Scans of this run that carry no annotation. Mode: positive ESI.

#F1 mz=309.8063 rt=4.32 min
strong (>30%): 136.0710 241.0378 137.0765 270.1806 308.0945 304.1033 147.0385
medium (5-30%): 116.0674 276.8994 294.9131 242.9159 266.1045 116.8745 240.1030

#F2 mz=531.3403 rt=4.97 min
strong (>30%): 531.3391
medium (5-30%): 235.1116 236.1137 513.3336
weak (<5%): 239.1116 339.2094 525.1043 507.8064 351.1649 457.4683 296.0409 370.1982 469.9492 452.2505

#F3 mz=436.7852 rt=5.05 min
strong (>30%): 406.2964 435.2753 116.0676 407.2958
medium (5-30%): 372.8376 322.8756 280.2211 360.8474 390.1894 404.1541 296.1607 407.3617 417.2628 360.7302

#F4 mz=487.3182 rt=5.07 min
strong (>30%): 244.1626
medium (5-30%): 245.1662 242.1472 243.1480 428.8387
weak (<5%): 246.1676 260.1597 392.8215 446.8594 410.8271 464.8634 95.9273 244.1067 390.1030

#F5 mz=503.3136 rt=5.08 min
strong (>30%): 244.1625 260.1560
medium (5-30%): 242.1465 258.1432 245.1656 243.1495 261.1592 211.0788 258.1834 259.1455
weak (<5%): 375.9649 114.9928 359.0511 213.8921

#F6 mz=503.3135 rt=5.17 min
strong (>30%): 244.1625 260.1568
medium (5-30%): 258.1408 245.1659 261.1593 242.1439 211.0786
weak (<5%): 258.1792 339.2024 246.1683 312.8261 259.1456 437.9997 339.2265

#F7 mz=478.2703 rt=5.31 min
strong (>30%): 478.2718 210.0736
medium (5-30%): 421.2021 268.1906 249.1773 236.0867 267.1887 250.1008 409.1542 290.8958 320.8202 333.8612 321.2015 304.8704

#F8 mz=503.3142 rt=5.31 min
strong (>30%): 244.1617 260.1578
medium (5-30%): 245.1644 261.1631 258.1771 211.0820 242.1512
weak (<5%): 156.0003 339.2078 116.0738 329.8393 435.7547 322.6540 390.3230

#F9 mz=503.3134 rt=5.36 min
strong (>30%): 244.1629 260.1565
medium (5-30%): 245.1654 258.1746 321.1979 261.1573 304.1102 282.1356 428.8277 433.8054 416.1458 364.7648 187.0514 283.8822

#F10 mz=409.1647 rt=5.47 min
strong (>30%): 339.2125 321.2014 409.1642 357.2222 370.8698
medium (5-30%): 334.8489 340.2180 341.2225 322.2059 358.2255 232.9269 144.1577 314.8389 240.0013

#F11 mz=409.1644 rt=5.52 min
strong (>30%): 409.1649 339.2092 321.2005 332.8528
medium (5-30%): 322.2045 350.8702 357.2213 352.8561 341.2191 260.9238 214.9281 321.3727 194.9041 370.8714

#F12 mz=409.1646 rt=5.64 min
strong (>30%): 409.1625 339.2101 321.2011 357.2245
medium (5-30%): 340.2160 352.8619 316.8432 350.8650 334.8509 298.0566 295.8459 253.0830 368.4284 234.9165

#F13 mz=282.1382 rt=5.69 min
strong (>30%): 159.0626 173.0759
medium (5-30%): 172.0712 175.9269 184.0744 242.1446 213.0958 194.9041 198.0865 162.0367 188.0647 124.9639 212.0593 224.9130

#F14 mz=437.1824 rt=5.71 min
strong (>30%): 437.1835
medium (5-30%): 157.0678 360.8498 388.3450 395.9706 232.9299 373.0241 149.0561 121.0317 358.2826 360.8171 356.6542 293.8475 175.0548

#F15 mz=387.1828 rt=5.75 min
strong (>30%): 175.0106 331.1247
medium (5-30%): 231.0723 147.1119 332.1232 275.0599 176.0156 339.2137 227.0376 316.8445
weak (<5%): 354.8714 276.1803 293.8478 158.1216

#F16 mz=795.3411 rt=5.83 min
strong (>30%): 409.1631 410.1687
medium (5-30%): 570.7385 327.8878 547.2916 349.1513 383.3011 519.2840 663.2875 170.0851 575.7388 603.9288 617.2283 244.9632

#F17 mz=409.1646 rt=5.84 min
strong (>30%): 409.1668 321.2028 339.2117
medium (5-30%): 314.8472 370.8718 340.2155 214.9144 341.2246 352.8640 334.8528 342.2331 404.9995 310.9109 332.8615

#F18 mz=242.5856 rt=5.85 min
strong (>30%): 124.9706 159.0641 221.9224 231.0849 110.1044 226.1198 237.0958 153.1219 193.0398 172.1040 185.8972 227.0629 232.0898 230.9254

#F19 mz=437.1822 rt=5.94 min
strong (>30%): 437.1849
medium (5-30%): 332.8580 262.9164 348.8913 360.8738 251.8978 129.0661 233.1243 320.9969 110.9772 139.0571 282.8911 320.8701 369.8730

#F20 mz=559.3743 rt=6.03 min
strong (>30%): 272.1915 288.1864 310.2643
medium (5-30%): 289.1932 273.1984 270.1761 286.1714 291.0863 274.1795 409.8522 353.8201 355.1420 389.2627 514.3056

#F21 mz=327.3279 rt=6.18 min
strong (>30%): 310.3020 311.3033 256.2582
medium (5-30%): 239.2315 190.0804 167.0353 202.9552 279.1766 291.1570 109.0974 163.0364 218.8866 226.0540 175.0603

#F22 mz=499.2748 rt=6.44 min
strong (>30%): 499.2758 353.2202 329.1484 211.1253 383.1620
medium (5-30%): 183.0959 136.0554 120.9534 481.2715 411.2022 310.2621 284.0130 282.0253 285.1202

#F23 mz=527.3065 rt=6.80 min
strong (>30%): 527.3055 381.2508 357.1793 211.1247
medium (5-30%): 382.2527 358.1855
weak (<5%): 187.0520 169.0430 212.1258 383.2576 525.2909 129.0480 397.2121 379.2421

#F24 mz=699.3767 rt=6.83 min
strong (>30%): 699.3750
medium (5-30%): 407.2626 553.3154 503.2310 315.0955 333.1011
weak (<5%): 504.2401 419.1773 367.1658 408.2736 403.1765 555.3198 316.0909 328.3526

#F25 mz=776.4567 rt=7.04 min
strong (>30%): 463.0742 515.0694 421.0294 439.0387 422.0314 517.0690 465.0814
medium (5-30%): 464.0768 524.7974 505.1194 524.2919 516.0667 440.0523 129.0509

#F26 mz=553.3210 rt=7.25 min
strong (>30%): 553.3206 357.1787 407.2637 211.1244
medium (5-30%): 408.2673 260.1605 409.2778 244.1544 358.1825 238.9210 168.1013 211.0862 270.1783 501.3474

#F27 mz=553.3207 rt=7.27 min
strong (>30%): 553.3215 407.2655 357.1786
medium (5-30%): 211.1229 358.1826 270.1835 260.1597 408.2702 411.2172 169.0465 383.1951 439.9834 364.4420 314.2243

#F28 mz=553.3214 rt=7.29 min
strong (>30%): 553.3194 357.1782 407.2669 211.1237
medium (5-30%): 408.2744 260.1565 187.0492 358.1858 237.1380 212.1289 409.1679 391.1644 423.2033 551.3395

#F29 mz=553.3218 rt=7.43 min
strong (>30%): 553.3216 535.3248
medium (5-30%): 537.3273 407.2665 237.1442 383.1930 314.1000 412.2079 408.2652 357.1866 313.0803 211.1249 551.3477 151.0712

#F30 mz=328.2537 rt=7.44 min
strong (>30%): 328.2553
medium (5-30%): 326.2362 172.0728 184.0709 174.0509 297.2914 170.0929 198.0854 262.2267 153.9895 161.0690 168.0807 171.1061 244.1358

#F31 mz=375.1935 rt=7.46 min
strong (>30%): 182.1089 129.0480 357.7933 214.0987 311.1608 173.0055 160.9958 166.1548 111.0443 113.1312 331.0614 171.1293 153.1317 343.0237

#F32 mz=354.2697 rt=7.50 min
strong (>30%): 354.2708
medium (5-30%): 172.0688 159.0644 352.2487 186.0839
weak (<5%): 173.0777 185.0762 97.9956 229.1404 109.1015 96.0306 209.0820 131.8605 220.1892

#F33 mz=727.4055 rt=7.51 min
strong (>30%): 727.4083
medium (5-30%): 435.2931 379.1612 437.2990 581.3485 490.5967 622.5272 531.2748 532.2609 589.8800 343.0605 200.1624 512.2237 399.7436

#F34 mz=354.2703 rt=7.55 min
strong (>30%): 354.2701
medium (5-30%): 172.0710 352.2559
weak (<5%): 186.0857 185.0754 228.1318 214.1174 200.1025 230.9270 284.1940 174.0667 187.0975 200.7820 138.8250

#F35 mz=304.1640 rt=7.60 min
strong (>30%): 227.0881 255.1200 273.1269 237.1121 185.0802 185.0071 213.0724 129.0508 245.0988 263.1117 167.0289 302.2053 209.0796 287.1086

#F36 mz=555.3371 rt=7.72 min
strong (>30%): 555.3365 409.2799 211.1212 535.3247 537.3313 453.2324
medium (5-30%): 357.1787 553.3391 327.2126 272.1910 285.1672 410.2873 244.1327 169.0409

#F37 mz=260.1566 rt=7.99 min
strong (>30%): 260.1570 175.0574
medium (5-30%): 188.0642 176.0629 186.0485 146.0539 236.9403 147.0615 159.0646 189.0678 200.9171 258.1441
weak (<5%): 46.9465 85.0270

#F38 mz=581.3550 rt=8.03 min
strong (>30%): 581.3524 563.3483 239.1519 435.2951 436.2912
medium (5-30%): 385.2128 564.3536 437.2091 96.0891 481.5064 319.9337 364.6508 445.7766 448.8476

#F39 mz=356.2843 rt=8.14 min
strong (>30%): 356.2846
medium (5-30%): 159.0616 115.0539 326.8658 145.0522 286.1253 260.9109 295.2030 354.2991 147.1173 273.8778 317.2143 134.9850 234.8921

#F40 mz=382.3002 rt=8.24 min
strong (>30%): 382.2997
medium (5-30%): 380.2852 172.0700 313.1932 216.0560 364.0965 204.9265 267.1649 277.8355 343.2153 245.1002 271.1885 286.8795 90.9879

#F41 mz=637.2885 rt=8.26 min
strong (>30%): 581.2291 525.1649 582.2328
medium (5-30%): 637.2888 393.0730 526.1653 337.0144 313.1780 583.2369 469.1088 284.1672 585.6991 74.9438
weak (<5%): 351.1612

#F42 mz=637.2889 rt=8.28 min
strong (>30%): 581.2273 582.2323 637.2869
medium (5-30%): 393.0727 583.2269 525.1653 337.0111 287.1086 409.3047 635.3118 437.1425 528.7775 409.1599 147.1101

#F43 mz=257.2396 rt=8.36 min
strong (>30%): 175.0582 186.0484
medium (5-30%): 188.0660 147.0628 202.0852 174.0546 146.0565 77.0942 154.9809 237.8584 72.9920 241.1490 234.9329 116.0203

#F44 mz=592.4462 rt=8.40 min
strong (>30%): 313.1955 331.2065 295.1870 314.1975
medium (5-30%): 332.2125 339.0682 349.2175 296.1917 340.0682 297.1833 466.2141 451.1949 304.1935 286.1705

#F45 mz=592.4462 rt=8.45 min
strong (>30%): 313.1964 295.1856 331.2051
medium (5-30%): 332.2113 314.2025 349.2131 296.1873 339.0652 308.1536 299.1923 301.2070 297.1860
weak (<5%): 279.2120 387.2350

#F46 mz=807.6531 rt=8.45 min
strong (>30%): 313.1970 295.1865 551.4191 331.2052 569.4307 314.1987
medium (5-30%): 349.2169 332.2103 296.1897 449.1034 767.0286 251.1722 290.7160 296.2600

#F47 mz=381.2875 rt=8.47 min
strong (>30%): 295.1864 313.1957 331.2059 360.2346
medium (5-30%): 314.1953 279.2107 281.1675 297.2118 127.9027 165.9753 281.0674 359.2355 278.2368 178.1102

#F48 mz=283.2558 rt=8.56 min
strong (>30%): 186.0483 175.0564 174.0471
medium (5-30%): 188.0634 172.0780 159.0643 214.0841 67.0742 206.8731 229.0695 79.0980 146.0986 147.0667 123.8878

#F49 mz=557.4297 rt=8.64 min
strong (>30%): 378.2806 378.7841
medium (5-30%): 220.9347 383.2972 133.0829 270.1937 422.8719 444.7735 379.2763 186.0489 301.9185 308.9048 260.1661 288.9272

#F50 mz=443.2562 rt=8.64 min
strong (>30%): 323.2165 341.2259 359.2368 360.2426 324.2248
medium (5-30%): 325.2247 153.0432 260.1646 109.0620 112.9873 174.9259 249.9475 116.9864 401.1725

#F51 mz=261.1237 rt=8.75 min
strong (>30%): 175.0574
medium (5-30%): 176.0637 188.0656 146.0545 147.0611 261.1275 146.9075 133.0505 107.0297 170.9552 259.1917 126.0826 159.0835 189.0678

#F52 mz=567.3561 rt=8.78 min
strong (>30%): 327.1527 277.1705 286.1728 287.1740 278.1718 312.1537
medium (5-30%): 288.1858 301.2070 279.1825 329.1645 475.2072 387.8238 164.0412 331.1808

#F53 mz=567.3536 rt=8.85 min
strong (>30%): 327.1503 277.1703 329.1702 278.1731
medium (5-30%): 313.1734 328.1586 279.1838 330.1610 93.1157 390.8396 567.3497 287.1812 293.8888 275.9655

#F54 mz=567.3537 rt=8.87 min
strong (>30%): 277.1700 327.1501
medium (5-30%): 278.1724 328.1501 288.1848 390.8458 567.3598 329.1581 427.8356 308.9088 322.8628 324.9160 156.0748 234.2584

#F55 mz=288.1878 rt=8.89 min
strong (>30%): 288.1874 175.0573 186.0483 286.1710
medium (5-30%): 188.0657 176.0638 174.0494 202.0800 189.0712 147.0617 214.0806 237.9228 200.0622 190.0841

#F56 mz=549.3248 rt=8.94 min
strong (>30%): 549.3264 489.3077 225.0703 437.1976
medium (5-30%): 281.1331 439.2209 183.0568 491.3155 183.1653 161.0514 207.0593 263.1174 490.2999 378.1836

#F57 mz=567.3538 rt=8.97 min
strong (>30%): 277.1702 327.1486
medium (5-30%): 286.1668 278.1721 226.9493 279.1841 328.1532 532.3529 339.2251 273.1969 280.1945 532.8744 314.2079 502.7603

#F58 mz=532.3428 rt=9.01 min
strong (>30%): 532.3450
medium (5-30%): 144.0768 336.1694 157.1277 464.2062 259.9031 261.7791 530.3475 529.3402 496.3319 178.0916 327.2183 463.2954 278.1572

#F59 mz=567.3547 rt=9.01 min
strong (>30%): 226.9450 279.1859 277.1725 272.1934 158.9592
medium (5-30%): 327.1531 567.3514 260.9527 532.3563 209.8907 328.1435 466.7638 559.3204 269.1648

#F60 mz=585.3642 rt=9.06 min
strong (>30%): 583.3480 585.3647
medium (5-30%): 401.1782 298.2112
weak (<5%): 285.1572 359.2546 415.1624 329.1629 540.2600 490.3236 288.1847 253.0672 318.1573 442.7162

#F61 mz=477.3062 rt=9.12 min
strong (>30%): 477.3043 365.1830 153.0502
medium (5-30%): 366.1848 235.0464 93.0734 171.0603 189.7734 296.2429 205.1174 306.1706 337.1840 150.8170 365.8140

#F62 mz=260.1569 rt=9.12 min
strong (>30%): 260.1576 175.0576
medium (5-30%): 188.0655 176.0638 147.0625 186.0485 146.0544 159.0634 162.0474 158.0540 189.0703 164.9238 127.8419 258.1424

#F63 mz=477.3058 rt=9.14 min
strong (>30%): 477.3057 365.1840 153.0501
medium (5-30%): 366.1819 154.0586 445.6548 268.9038 474.2997 193.0462 385.8052 418.3195 313.2202 410.8595 417.2858

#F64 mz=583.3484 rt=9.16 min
strong (>30%): 583.3504
medium (5-30%): 312.8648 296.8594 226.9545 561.7598 533.1775 580.6939 242.9097 274.1742 398.7897 450.8177 287.0197 401.1831 453.8169

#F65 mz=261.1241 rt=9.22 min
strong (>30%): 175.0574
medium (5-30%): 147.0626 176.0614 188.0642 146.0578 130.0614 248.1175 258.1648 157.0354 202.0919 258.1424 202.0721 253.9412 79.9904

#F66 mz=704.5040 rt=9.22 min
strong (>30%): 563.4883 564.4904 226.9462
medium (5-30%): 314.2737 565.5001 477.2996 233.2163 294.2676 316.1983 671.3545 537.5127 510.3347 619.4095 362.9107

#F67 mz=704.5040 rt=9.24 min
strong (>30%): 563.4883 564.4914
medium (5-30%): 565.4964 313.2635 226.9467 477.3160 299.2494 582.7616 239.2265 329.0414 350.0848 296.0923 701.5788 499.5898

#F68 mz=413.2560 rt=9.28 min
strong (>30%): 301.1324 189.0110 413.2574 302.1331
medium (5-30%): 170.9991 92.1165 217.0746 219.9944 191.0469 172.0036 180.1574 396.4259 349.1699 371.1518

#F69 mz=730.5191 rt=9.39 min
strong (>30%): 589.5040
medium (5-30%): 590.5016 591.5158 727.4891 563.4880 592.5139 164.0034 279.2164 155.0032 390.9796 592.5615 547.7430 728.4802 581.7488

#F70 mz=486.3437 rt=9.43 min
strong (>30%): 486.3432 374.2205 262.0990 222.9019
medium (5-30%): 375.2246 417.2706 420.0013 143.8569 447.3192 189.0233 430.8483 479.5095 240.9112 393.7020

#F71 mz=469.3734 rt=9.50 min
strong (>30%): 469.3747
medium (5-30%): 129.9836 163.0339 199.2461 467.2238 457.3577 293.0982 323.1651 373.2969 394.2507 467.7957 467.2968 410.2952 442.7832

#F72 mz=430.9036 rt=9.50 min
strong (>30%): 158.9595
medium (5-30%): 226.9429 53.9627 119.0825 288.2050 220.9336 401.2004 172.9819 313.2906 90.9737 246.1476 412.3485 182.1223 184.8895

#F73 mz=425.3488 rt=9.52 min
strong (>30%): 425.3465
medium (5-30%): 223.9022 222.8972 423.4734 239.7333 324.9232 240.9107 253.1051 280.9107 283.2258 262.8971 220.9277 288.1172 50.9521

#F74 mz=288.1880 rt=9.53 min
strong (>30%): 288.1878 186.0499 175.0572
medium (5-30%): 188.0644 286.1711 187.0521 176.0601 189.0715 147.0691 174.0490 200.0698 203.0516 146.0576 202.0812

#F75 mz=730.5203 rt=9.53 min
strong (>30%): 589.5023 590.5041
medium (5-30%): 591.5092 164.0004 327.2183 395.2046 727.4857 256.9071 684.4518 586.4732 557.4357 325.2639 337.0890 280.2557

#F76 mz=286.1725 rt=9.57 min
strong (>30%): 186.0499 175.0592 286.1723 188.0658
medium (5-30%): 176.0676 187.0527 201.0696 174.0504 202.0768 269.1106 146.0546 147.0587 86.9062 240.2171

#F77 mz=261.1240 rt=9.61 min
strong (>30%): 175.0568 188.0648
medium (5-30%): 176.0605 147.0638 219.0955 162.0556 249.2184 218.0869 131.0668 221.0430 133.0600 142.0709 189.0690 84.9334

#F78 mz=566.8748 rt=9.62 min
strong (>30%): 226.9451 158.9595
medium (5-30%): 286.1724 272.1885 289.1939 221.1051 245.1313 550.7264 269.1354 322.8650 456.3119 458.8307 223.0793 390.8540

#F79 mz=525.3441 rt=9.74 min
strong (>30%): 285.1407 313.1721 525.3456
medium (5-30%): 286.1438 235.1586 314.1718 315.1658 263.1927
weak (<5%): 312.1569 305.0822 287.1411 222.9030 322.2397 164.1507

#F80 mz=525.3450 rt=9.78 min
strong (>30%): 285.1418 313.1703 525.3375
medium (5-30%): 287.1530 314.1769 286.1457 252.8683 523.2394 322.8577 263.1956 285.0900 146.1587 206.9274 184.8855

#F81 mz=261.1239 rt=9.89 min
strong (>30%): 175.0576
medium (5-30%): 147.0623 176.0596 188.0672 261.1252 146.0571 187.0550 172.7858 112.9958 107.1243 189.0322 190.0756 201.0668 128.0444

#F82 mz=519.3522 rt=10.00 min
strong (>30%): 519.3547
medium (5-30%): 407.2289 387.1778 517.4063 477.1516 158.9641 479.8231 244.9725 370.3972 460.8268 376.1307 372.1833 402.2968 182.0096

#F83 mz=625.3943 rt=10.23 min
strong (>30%): 335.2098 385.1888
medium (5-30%): 336.2147 386.1946 625.3940 313.1729 226.9468 337.2163 387.1895 349.9099 465.8146 149.1436 286.3104 158.9625

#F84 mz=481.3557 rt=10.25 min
strong (>30%): 481.3559 263.1885
medium (5-30%): 313.1730 312.1690 260.3009 452.0348 162.9484 264.1942 158.9581 164.9519 197.2213 227.2128 329.2687 240.1369

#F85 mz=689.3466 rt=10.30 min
strong (>30%): 553.3746 313.1724 554.3777
medium (5-30%): 161.1025 315.1678 555.3858 314.1777 309.2663 551.4909 158.1091
weak (<5%): 578.5438 161.0640 160.1062 210.9670

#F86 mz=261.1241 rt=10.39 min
strong (>30%): 175.0569
medium (5-30%): 176.0602 261.1268 247.1108 188.0653 147.0629 248.1264 174.0620 174.9679 83.0794 148.0573 257.0251 158.1916 197.9987

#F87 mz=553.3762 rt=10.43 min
strong (>30%): 313.1727
medium (5-30%): 314.1759 553.3756
weak (<5%): 263.1903 315.1711

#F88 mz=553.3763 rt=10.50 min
strong (>30%): 313.1729
medium (5-30%): 553.3743 314.1749 263.1907 315.1700
weak (<5%): 264.1925 310.6733

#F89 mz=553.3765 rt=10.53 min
strong (>30%): 313.1721 314.1748
medium (5-30%): 553.3790 263.1929 315.1728
weak (<5%): 312.1662 551.3407 226.9458 168.9095 255.7766 312.8472 210.1848 190.0941 204.8241

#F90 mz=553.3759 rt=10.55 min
strong (>30%): 313.1725
medium (5-30%): 553.3746 314.1756 263.1902 315.1714
weak (<5%): 550.6178 312.1627 215.2440 158.9581 82.9308 359.2622 385.2116 283.1220

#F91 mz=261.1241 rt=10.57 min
strong (>30%): 175.0562 188.0650 261.1241
medium (5-30%): 147.0621 176.0619 247.1156 126.0826 234.1245 141.0698 160.8772 162.0502 108.0755 146.0584 246.1101

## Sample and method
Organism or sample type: Pseudomonas aeruginosa
MS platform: maXis
Sample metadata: extract: crude extract; method: maXis; strain: clinical isolate
Title: Pseudomonas aeruginosa clinic isolates crude extraction Dataset
